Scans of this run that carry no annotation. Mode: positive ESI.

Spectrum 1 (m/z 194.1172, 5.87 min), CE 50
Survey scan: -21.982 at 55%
58.0651:28 107.0494:24 135.0438:100 194.1171:69

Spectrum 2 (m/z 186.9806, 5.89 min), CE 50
47.9994:83 64.0671:83 169.1048:100

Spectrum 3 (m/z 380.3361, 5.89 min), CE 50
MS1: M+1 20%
61.4547:92 86.7978:99 297.2776:100 359.3477:96

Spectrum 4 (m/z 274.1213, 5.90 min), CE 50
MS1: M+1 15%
55.6775:65 57.4235:65 67.8599:76 75.5388:69 108.5698:66 132.9072:58 139.0320:100 141.1754:77 176.2967:72

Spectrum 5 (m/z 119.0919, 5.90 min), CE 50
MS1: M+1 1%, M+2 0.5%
58.0650:5 59.0685:6 59.0729:9 60.0704:2 60.0762:13 119.0897:100

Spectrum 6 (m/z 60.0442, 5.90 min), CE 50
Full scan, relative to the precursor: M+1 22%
42.0337:3 43.0178:34 60.0443:100

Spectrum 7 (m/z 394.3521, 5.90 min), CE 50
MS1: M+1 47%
52.1490:96 58.5411:90 97.8907:100 132.6001:94 146.0300:84 187.0967:95

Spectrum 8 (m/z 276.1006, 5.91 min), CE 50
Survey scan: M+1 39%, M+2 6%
52.5050:18 129.5159:17 141.0121:39 200.0845:100

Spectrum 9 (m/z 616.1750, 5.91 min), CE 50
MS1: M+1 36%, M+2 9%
242.2518:7 350.8627:7 432.7957:7 468.1081:6 482.1183:13 483.1278:19 497.1432:56 498.1505:97 557.1607:80 616.1751:100

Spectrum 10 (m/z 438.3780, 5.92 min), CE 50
55.2608:61 63.1129:69 72.7656:74 89.0596:100 182.5940:65 273.1916:65 295.2627:81

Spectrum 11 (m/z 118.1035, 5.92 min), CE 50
58.0650:43 59.0729:100

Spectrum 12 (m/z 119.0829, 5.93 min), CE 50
58.0650:32 59.0685:45 59.0729:74 60.0762:100

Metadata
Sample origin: Homo sapiens (uninfected)
Mass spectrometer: Thermo Orbitrap Exploris 240
Sample: health: uninfected; time: 8 h; dose: 41 µM; material: red blood cells; chromatography: HILIC; Atlantis Premier BEH Z-HILIC (100 x 2.1mm, 1.7um)
Title: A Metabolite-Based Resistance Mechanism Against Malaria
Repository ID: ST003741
